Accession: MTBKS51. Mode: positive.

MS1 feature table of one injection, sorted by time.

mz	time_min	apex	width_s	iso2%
408.377	14.09	5.1e1	13	-
540.456	14.09	3.6e1	10	-
616.485	14.09	3.3e1	5	-
141.964	14.10	7.1e1	11	-
703.554	14.10	4.9e1	5	-
571.478	14.10	4.8e1	5	-
496.427	14.10	4.5e1	8	-
529.454	14.10	4.4e1	6	-
527.438	14.11	5.0e1	19	-
174.966	14.11	3.4e1	10	-
424.382	14.12	7.1e1	9	-
450.415	14.12	4.4e1	31	-
440.366	14.14	6.7e1	10	-
498.411	14.14	4.1e1	26	-
313.910	14.14	3.4e1	7	-
151.953	14.14	3.1e1	4	-
464.433	14.15	4.1e1	4	-
628.516	14.15	3.4e1	14	-
452.409	14.16	7.4e1	4	-
512.424	14.16	5.1e1	25	-
584.481	14.16	4.1e1	10	-
335.286	14.16	3.9e1	4	-
436.400	14.16	3.7e1	7	-
158.964	14.16	3.7e1	9	-
377.331	14.16	3.4e1	11	-
453.420	14.16	3.1e1	9	-
174.959	14.20	4.2e1	12	-
443.339	14.20	4.2e1	3	-
529.447	14.20	3.8e1	4	-
426.414	14.20	3.8e1	14	-
340.363	14.21	7.8e1	21	-
149.957	14.21	6.8e1	25	-
186.985	14.21	7.2e1	6	-
165.992	14.21	4.0e1	22	-
243.889	14.21	3.9e1	13	-
137.969	14.21	3.2e1	11	-
702.553	14.22	1.0e2	28	-
746.579	14.22	7.9e1	9	-
356.392	14.22	5.0e1	5	-
366.331	14.22	4.7e1	2	-
421.362	14.22	4.3e1	14	-
284.921	14.22	3.3e1	3	-
662.242	14.24	4.2e1	12	-
408.371	14.25	6.6e1	22	-
335.287	14.25	4.4e1	5	-
468.405	14.26	5.1e1	5	-
483.422	14.26	4.3e1	7	-
394.350	14.26	3.7e1	8	-
661.237	14.27	1.1e2	7	-
356.397	14.27	6.6e1	8	-
454.397	14.27	6.0e1	4	-
439.402	14.27	4.1e1	4	-
145.957	14.27	4.0e1	9	-
512.415	14.27	3.8e1	7	-
284.915	14.27	3.6e1	5	-
678.269	14.27	3.1e1	11	-
410.364	14.27	7.4e1	14	-
422.379	14.27	4.7e1	25	-
703.547	14.27	4.6e1	9	-
158.971	14.27	4.0e1	5	-
423.356	14.27	3.5e1	4	-
140.999	14.28	7.5e1	54	-
747.580	14.28	4.8e1	12	-
396.342	14.28	4.6e1	5	-
366.323	14.28	3.5e1	3	-
377.333	14.29	4.5e1	7	-
476.436	14.30	3.9e1	6	-
526.436	14.31	1.1e2	7	-
445.321	14.31	3.6e1	6	-
453.419	14.32	4.8e1	5	-
462.411	14.32	3.9e1	25	-
379.311	14.32	3.5e1	17	-
436.395	14.32	3.1e1	5	-
141.988	14.32	7.0e1	26	-
340.360	14.32	6.0e1	10	-
498.409	14.32	5.1e1	13	-
394.355	14.32	4.6e1	7	-
443.344	14.32	3.7e1	6	-
137.968	14.32	3.7e1	15	-
436.400	14.32	3.6e1	6	-
475.417	14.32	3.6e1	8	-
484.389	14.33	7.6e1	6	-
335.284	14.33	4.4e1	4	-
380.331	14.34	3.9e1	4	-
542.441	14.34	3.9e1	5	-
703.561	14.34	3.6e1	5	-
144.983	14.34	3.5e1	4	-
340.365	14.35	5.4e1	6	-
790.599	14.36	4.6e1	10	-
421.357	14.36	4.1e1	7	-
443.336	14.36	3.5e1	7	-
156.992	14.36	3.2e1	4	-
186.981	14.37	8.3e1	8	-
313.913	14.37	3.8e1	15	-
452.418	14.38	1.1e2	42	-
615.501	14.38	5.8e1	17	-
527.445	14.38	4.8e1	15	-
450.410	14.38	5.0e1	7	-
496.425	14.38	4.9e1	7	-
423.359	14.38	3.6e1	4	-
174.964	14.38	3.1e1	10	-
335.282	14.39	3.6e1	4	-
223.993	14.40	9.3e1	17	-
572.456	14.41	6.1e1	21	-
468.385	14.41	5.1e1	11	-
616.475	14.41	3.9e1	3	-
490.447	14.41	3.2e1	8	-
143.964	14.42	7.9e1	39	-
529.450	14.42	5.0e1	7	-
366.328	14.42	4.6e1	6	-
628.517	14.42	3.3e1	8	-
377.331	14.42	3.1e1	5	-
480.452	14.43	3.3e1	8	-
484.395	14.43	8.6e1	87	-
466.434	14.43	5.5e1	3	-
426.412	14.43	3.9e1	8	-
482.418	14.44	9.4e1	16	-
540.455	14.44	4.9e1	22	-
427.394	14.44	4.3e1	21	-
335.288	14.44	3.8e1	6	-
408.373	14.45	6.5e1	12	-
512.428	14.45	5.2e1	6	-
476.428	14.45	4.7e1	14	-
556.457	14.45	4.2e1	10	-
439.407	14.45	3.5e1	9	-
478.444	14.46	5.3e1	3	-
241.893	14.46	4.4e1	5	-
426.410	14.47	3.5e1	6	-
672.539	14.47	3.4e1	10	-
340.370	14.47	3.2e1	6	-
438.398	14.48	1.0e2	68	-
512.415	14.48	4.8e1	3	-
462.414	14.48	3.7e1	4	-
151.957	14.48	3.7e1	6	-
655.283	14.48	3.4e1	6	-
174.960	14.48	3.4e1	8	-
424.379	14.49	6.8e1	15	-
421.357	14.49	3.5e1	6	-
566.581	14.49	3.1e1	9	-
149.957	14.49	5.8e1	17	-
498.412	14.49	4.8e1	6	-
661.249	14.49	3.3e1	4	-
144.987	14.50	3.7e1	9	-
380.338	14.50	3.6e1	8	-
450.415	14.51	4.8e1	9	-
703.548	14.51	3.4e1	9	-
156.996	14.51	3.2e1	28	-
528.427	14.52	7.6e1	33	-
464.434	14.52	6.0e1	19	-
366.330	14.52	5.4e1	5	-
475.412	14.52	4.4e1	5	-
490.442	14.52	4.2e1	6	-
492.465	14.52	4.1e1	3	-
453.421	14.52	3.7e1	9	-
451.407	14.52	3.5e1	4	-
186.980	14.53	8.4e1	4	-
529.448	14.53	5.2e1	4	-
504.461	14.53	3.6e1	6	-
615.504	14.54	4.4e1	9	-
149.028	14.54	4.2e1	54	-
158.968	14.54	3.9e1	6	-
394.349	14.54	3.2e1	4	-
141.000	14.54	7.1e1	15	-
440.426	14.54	4.6e1	6	-
440.367	14.55	6.6e1	6	-
512.424	14.55	5.5e1	7	-
141.966	14.56	8.1e1	5	-
572.450	14.57	6.1e1	10	-
478.450	14.57	5.3e1	8	-
490.454	14.57	3.4e1	3	-
401.293	14.57	3.3e1	10	-
584.478	14.57	3.3e1	4	-
256.272	14.58	5.0e1	7	-
556.453	14.58	4.6e1	10	-
487.380	14.58	3.6e1	3	-
528.428	14.59	8.0e1	6	-
465.430	14.60	4.1e1	6	-
492.457	14.60	4.1e1	5	-
479.446	14.60	3.8e1	7	-
153.955	14.60	3.1e1	14	-
241.890	14.60	4.8e1	20	-
367.195	14.60	3.7e1	7	-
411.365	14.60	3.4e1	9	-
542.449	14.60	3.4e1	3	-
469.325	14.60	3.2e1	3	-
480.454	14.61	4.9e1	2	-
530.462	14.61	3.5e1	4	-
498.417	14.62	6.8e1	9	-
464.427	14.63	6.6e1	12	-
628.506	14.63	3.8e1	9	-
592.587	14.63	3.6e1	7	-
522.504	14.63	3.4e1	5	-
529.456	14.64	5.7e1	8	-
141.990	14.64	5.6e1	5	-
498.406	14.64	5.1e1	10	-
422.384	14.64	4.0e1	4	-
600.482	14.64	3.7e1	4	-
450.413	14.65	4.8e1	17	-
584.489	14.65	4.5e1	8	-
423.348	14.65	3.2e1	4	-
223.992	14.66	1.0e2	18	-
454.380	14.66	6.2e1	3	-
494.476	14.66	4.5e1	8	-
426.414	14.66	3.8e1	16	-
469.333	14.66	3.7e1	3	-
149.024	14.66	3.6e1	9	-
527.445	14.66	3.6e1	12	-
467.444	14.66	3.5e1	6	-
421.362	14.66	3.5e1	7	-
410.361	14.67	7.9e1	20	-
440.367	14.67	6.8e1	7	-
366.330	14.67	5.3e1	8	-
142.992	14.67	3.3e1	4	-
145.961	14.68	4.6e1	7	-
445.328	14.68	4.2e1	8	-
661.239	14.69	3.3e1	7	-
518.470	14.69	3.3e1	5	-
480.460	14.70	5.7e1	6	-
335.284	14.70	4.9e1	11	-
504.459	14.70	4.4e1	4	-
600.472	14.70	3.8e1	9	-
421.356	14.70	3.8e1	5	-
487.373	14.70	3.3e1	4	-
439.402	14.70	3.2e1	5	-
149.955	14.71	5.5e1	31	-
284.916	14.71	4.9e1	20	-
552.551	14.71	4.5e1	15	-
466.440	14.71	7.3e1	11	-
476.432	14.71	5.5e1	16	-
576.556	14.71	3.9e1	3	-
790.607	14.71	3.2e1	6	-
572.466	14.72	5.7e1	5	-
408.367	14.72	5.3e1	8	-
498.416	14.73	6.0e1	5	-
469.323	14.73	3.8e1	4	-
571.468	14.73	3.7e1	13	-
538.526	14.73	3.5e1	5	-
492.459	14.74	7.4e1	12	-
637.314	14.74	6.2e1	9	-
475.427	14.74	4.3e1	6	-
564.564	14.74	3.7e1	4	-
532.491	14.74	3.4e1	7	-
526.436	14.75	8.7e1	6	-
512.422	14.75	5.9e1	6	-
396.341	14.75	4.8e1	11	-
790.597	14.75	4.3e1	6	-
672.548	14.75	3.4e1	4	-
462.410	14.75	3.2e1	5	-
478.436	14.76	8.6e1	8	-
256.270	14.76	6.7e1	6	-
542.442	14.76	5.0e1	4	-
566.575	14.76	3.6e1	11	-
394.352	14.76	3.5e1	7	-
453.420	14.76	4.5e1	11	-
574.529	14.76	4.2e1	2	-
528.420	14.77	8.6e1	4	-
466.435	14.78	7.4e1	4	-
443.342	14.78	3.8e1	10	-
703.562	14.78	3.6e1	12	-
490.447	14.79	6.2e1	15	-
477.425	14.79	3.9e1	5	-
538.540	14.80	3.5e1	6	-
594.597	14.80	3.3e1	4	-
426.406	14.81	3.5e1	9	-
494.479	14.82	6.9e1	9	-
616.483	14.82	4.5e1	22	-
422.376	14.82	4.3e1	12	-
464.431	14.82	6.1e1	4	-
468.459	14.82	5.5e1	3	-
493.467	14.82	4.9e1	5	-
142.995	14.82	4.8e1	41	-
145.958	14.82	4.6e1	31	-
556.447	14.82	4.4e1	4	-
174.961	14.82	4.2e1	6	-
436.396	14.82	4.1e1	10	-
286.910	14.82	3.3e1	3	-
522.504	14.83	4.6e1	8	-
571.481	14.83	4.6e1	5	-
530.476	14.84	4.9e1	7	-
520.491	14.84	4.3e1	6	-
659.527	14.84	4.1e1	10	-
560.522	14.84	3.2e1	13	-
519.473	14.84	3.1e1	6	-
498.410	14.85	7.8e1	16	-
488.433	14.85	3.4e1	5	-
634.641	14.85	3.1e1	9	-
313.907	14.86	4.3e1	8	-
502.450	14.86	3.8e1	13	-
434.368	14.86	3.1e1	4	-
424.375	14.87	8.2e1	19	-
494.473	14.87	7.2e1	4	-
183.970	14.87	3.1e1	7	-
438.402	14.87	8.0e1	4	-
477.432	14.87	4.2e1	6	-
494.818	14.87	3.2e1	3	-
454.381	14.88	6.4e1	4	-
394.354	14.88	3.6e1	5	-
466.442	14.89	9.2e1	7	-
512.418	14.89	6.4e1	4	-
454.441	14.89	6.4e1	4	-
401.292	14.89	4.4e1	18	-
573.468	14.89	3.9e1	3	-
495.479	14.89	3.8e1	3	-
313.917	14.89	3.5e1	4	-
156.997	14.89	3.1e1	6	-
542.434	14.90	5.0e1	4	-
594.602	14.90	3.6e1	2	-
434.377	14.90	3.3e1	11	-
672.536	14.90	3.2e1	5	-
270.285	14.91	1.1e2	13	-
578.568	14.91	5.5e1	10	-
436.389	14.91	3.7e1	7	-
335.285	14.92	5.8e1	6	-
522.498	14.92	5.1e1	3	-
702.551	14.93	6.8e1	7	-
508.494	14.93	6.5e1	14	-
158.967	14.93	5.5e1	26	-
530.472	14.93	5.3e1	5	-
502.432	14.93	5.1e1	5	-
604.591	14.93	3.7e1	5	-
153.957	14.93	3.3e1	8	-
141.986	14.93	1.0e2	13	-
243.890	14.93	6.9e1	28	-
616.597	14.93	3.4e1	3	-
439.385	14.93	3.3e1	4	-
499.397	14.93	3.1e1	4	-
492.460	14.94	7.7e1	3	-
494.480	14.94	6.9e1	3	-
380.334	14.94	5.1e1	17	-
536.528	14.94	4.5e1	3	-
790.602	14.94	4.1e1	12	-
421.355	14.94	3.6e1	7	-
510.507	14.95	3.8e1	5	-
488.425	14.95	3.8e1	10	-
582.612	14.95	3.7e1	6	-
620.626	14.95	3.3e1	4	-
572.462	14.96	6.7e1	7	-
493.456	14.96	6.5e1	12	-
479.441	14.96	5.3e1	6	-
450.416	14.96	5.1e1	5	-
502.447	14.96	5.0e1	5	-
551.524	14.96	3.5e1	5	-
499.409	14.96	3.3e1	4	-
394.348	14.96	3.1e1	4	-
456.457	14.97	4.8e1	5	-
558.500	14.97	3.8e1	4	-
484.495	14.97	3.8e1	2	-
379.317	14.97	3.7e1	5	-
574.535	14.97	3.5e1	4	-
522.514	14.98	5.6e1	3	-
703.561	14.98	4.4e1	11	-
514.448	14.98	4.4e1	8	-
426.410	14.99	4.7e1	5	-
453.428	14.99	4.2e1	5	-
496.493	15.00	7.1e1	3	-
544.496	15.00	3.7e1	7	-
556.458	15.01	6.5e1	12	-
566.566	15.01	5.6e1	6	-
507.483	15.01	5.2e1	4	-
592.587	15.02	5.7e1	12	-
659.536	15.02	4.1e1	4	-
500.428	15.02	3.9e1	8	-
448.398	15.02	3.5e1	7	-
579.568	15.02	3.1e1	5	-
490.448	15.03	6.6e1	14	-
505.460	15.03	5.2e1	15	-
421.357	15.03	4.4e1	12	-
604.590	15.03	4.1e1	4	-
224.998	15.03	3.8e1	9	-
474.407	15.03	3.6e1	11	-
391.291	15.03	3.1e1	12	-
520.499	15.04	8.1e1	7	-
578.575	15.04	5.8e1	9	-
313.912	15.04	5.4e1	10	-
509.498	15.04	5.0e1	4	-
470.484	15.04	4.9e1	4	-
580.586	15.04	4.8e1	8	-
149.958	15.04	4.5e1	4	-
455.441	15.04	3.6e1	2	-
302.902	15.04	3.5e1	4	-
440.368	15.04	1.1e2	24	-
466.442	15.04	1.0e2	11	-
158.971	15.04	6.4e1	9	-
465.411	15.04	5.4e1	4	-
513.429	15.04	4.7e1	4	-
379.311	15.04	4.6e1	28	-
477.428	15.04	4.4e1	5	-
499.396	15.04	3.7e1	3	-
245.886	15.04	3.7e1	14	-
420.364	15.04	3.4e1	6	-
548.526	15.05	6.8e1	7	-
596.611	15.05	4.9e1	6	-
503.439	15.05	4.6e1	6	-
621.633	15.05	3.7e1	3	-
678.249	15.05	3.4e1	2	-
178.992	15.05	3.3e1	8	-
584.495	15.06	6.2e1	15	-
529.439	15.07	7.3e1	4	-
606.603	15.07	5.7e1	4	-
442.448	15.07	4.4e1	9	-
